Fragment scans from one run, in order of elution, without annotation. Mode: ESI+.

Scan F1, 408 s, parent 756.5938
> 50 %	756.5855
15–50 %	184.0734
4–15 %	615.5344
≤ 4 %	361.2782 573.5219 754.1667

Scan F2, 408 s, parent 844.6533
> 50 %	786.5980
4–15 %	184.0732 844.6494

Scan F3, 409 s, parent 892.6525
> 50 %	834.5994
4–15 %	184.0737 707.5967 794.6784

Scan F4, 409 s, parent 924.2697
> 50 %	355.0705 371.1017 924.2676
15–50 %	341.0183 429.0890 445.1199 889.2307
4–15 %	223.0629 266.9993 281.0515 297.0824 359.0295 503.1069 519.1389
≤ 4 %	221.0847 299.0616 415.0371 651.1437

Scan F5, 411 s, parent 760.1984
> 50 %	355.0700 371.1021 760.2008
15–50 %	184.0729 429.0886
4–15 %	223.0632 266.9983 281.0516 297.0835 341.0157 445.1212
≤ 4 %	285.0078 299.0625 373.0805

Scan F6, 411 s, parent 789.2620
> 50 %	184.0731
15–50 %	185.0768
4–15 %	186.0769
≤ 4 %	125.0002

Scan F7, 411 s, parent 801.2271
> 50 %	651.5352 801.2244
15–50 %	792.5347 792.5615
4–15 %	59.0629 184.0739 385.2737 603.5236 774.6086 786.6089 792.6069
≤ 4 %	331.2952 354.2784 601.5237 748.5991 774.5945 774.6439 787.6104

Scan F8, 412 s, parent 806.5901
> 50 %	806.5921
15–50 %	184.0741 651.5342 748.5842
≤ 4 %	621.5781

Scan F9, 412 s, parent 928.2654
> 50 %	928.2664
4–15 %	355.0714 356.0727 357.0650 371.1008 372.1044 373.1016 431.0909 432.0800 447.1212 793.6750 795.6810 893.2466 893.6421
≤ 4 %	299.0747 358.0730 359.0734 374.1007

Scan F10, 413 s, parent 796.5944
> 50 %	655.5467
15–50 %	653.5386 654.5373
4–15 %	184.0731 627.5361 652.5323 778.6158
≤ 4 %	616.5660

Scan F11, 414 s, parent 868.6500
> 50 %	810.6006
15–50 %	868.6406
4–15 %	184.0732 683.5959

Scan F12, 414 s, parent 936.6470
> 50 %	936.6519
15–50 %	313.2763 339.2892 577.5215 595.5317 919.5027
4–15 %	184.0719 742.5756
≤ 4 %	311.2524 341.3007 577.5599 651.5406 757.5845 863.4254 878.6522 919.6429

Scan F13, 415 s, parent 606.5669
> 50 %	606.5630
15–50 %	239.1508
4–15 %	311.2536 337.2657 571.4673 589.4755
≤ 4 %	122.1027 133.0854 133.0966 233.1945 313.2775 339.2823 339.2943 407.3351

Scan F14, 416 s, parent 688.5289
> 50 %	688.5233
15–50 %	311.2570 325.2742 547.5015
4–15 %	299.2593 313.2760 364.2581 376.2643 378.2746 390.2791
≤ 4 %	279.2699 297.2444 339.2818 350.2440 431.1111 434.2645 448.2811 671.4144

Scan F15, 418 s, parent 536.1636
> 50 %	281.0516 536.1671
15–50 %	299.0621 326.9648 415.0358 503.1076 519.1389
4–15 %	147.0654 149.0447 221.0843 265.0196 341.0187
≤ 4 %	207.0320 223.0639

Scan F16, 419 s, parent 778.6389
> 50 %	720.5866
15–50 %	184.0731 637.5537
4–15 %	185.0771 186.0784 628.5345 769.5586 775.6010
≤ 4 %	629.5460 770.5536

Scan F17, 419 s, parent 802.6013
> 50 %	744.5887
15–50 %	184.0732
4–15 %	603.5319

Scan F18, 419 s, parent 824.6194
> 50 %	824.6095
4–15 %	184.0714 626.5796 806.6356
≤ 4 %	120.0201 262.0512 263.2556 538.2627 589.5691 590.5448 625.5739 644.5910 644.6080 655.5961 677.5628 766.5402 805.6478 818.6154

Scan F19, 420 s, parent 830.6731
> 50 %	830.6794
15–50 %	184.0727 645.5818
4–15 %	772.6137
≤ 4 %	185.0752 466.3414 603.5286 632.6335 650.6251 650.6566 651.6596 668.6381 668.6586 771.5822 772.5825 812.6382 812.6699 813.6838

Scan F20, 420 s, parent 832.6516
> 50 %	774.6001
15–50 %	832.6525
4–15 %	184.0735

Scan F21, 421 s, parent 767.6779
> 50 %	626.5166 627.5325
15–50 %	341.3053 604.5313 708.5052 724.4944
4–15 %	164.0094 184.0745 262.2542 388.3045 389.3036 562.5275 584.5022 624.5422 652.5485 708.4811 723.4996 767.6746

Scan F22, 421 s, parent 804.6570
> 50 %	746.6040
15–50 %	184.0734
4–15 %	804.6543

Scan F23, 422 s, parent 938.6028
> 50 %	744.5857
15–50 %	938.6121
4–15 %	184.0712 603.5379
≤ 4 %	746.6017

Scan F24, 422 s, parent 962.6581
> 50 %	768.5599 962.6573
15–50 %	627.5328
4–15 %	184.0746 195.0376
≤ 4 %	339.2931 341.2996 603.5430 709.5116

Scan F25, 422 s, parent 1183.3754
> 50 %	1183.3889
15–50 %	1120.3590 1173.2532
4–15 %	614.3351 746.6304 812.6215 937.0920 993.6476 1014.5453 1087.3313 1120.6947 1123.7255 1177.6998 1177.7401
≤ 4 %	289.1520 588.3043 774.6000 1081.3383

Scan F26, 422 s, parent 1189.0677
> 50 %	1183.3737
15–50 %	1120.3556 1183.7194
4–15 %	289.1544 713.3948 937.1065 1050.1940 1087.3434 1120.6923 1123.7197 1139.3621 1173.2708 1173.7534 1177.7028 1178.0623 1184.0482 1189.0597
≤ 4 %	994.1378

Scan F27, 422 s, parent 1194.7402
> 50 %	1183.3824
15–50 %	1120.3599 1183.7172
4–15 %	289.1512 937.1082 993.6454 1050.1969 1087.3335 1120.6969 1123.7264 1139.3599 1173.2573 1177.7068 1184.0494 1189.0579 1194.7313
≤ 4 %	887.5667 1189.3958

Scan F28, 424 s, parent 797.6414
> 50 %	797.6313
15–50 %	184.0737 656.5587
≤ 4 %	185.0756 264.2674 600.5731 614.5242 654.5580 655.5574 738.5112 762.6310 779.6287 780.6320

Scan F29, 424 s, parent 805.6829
> 50 %	747.6085
4–15 %	184.0740 746.5984

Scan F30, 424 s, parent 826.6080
> 50 %	826.6113
15–50 %	627.5358 768.5513
4–15 %	184.0727
≤ 4 %	185.0783 186.0770 341.3048 628.5935 641.5598 646.6130 747.5886 747.6286 767.5726 795.5552 808.6277 808.6575 808.6785 818.6008

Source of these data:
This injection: method: positive ion mode; run type: pooled QC
Title: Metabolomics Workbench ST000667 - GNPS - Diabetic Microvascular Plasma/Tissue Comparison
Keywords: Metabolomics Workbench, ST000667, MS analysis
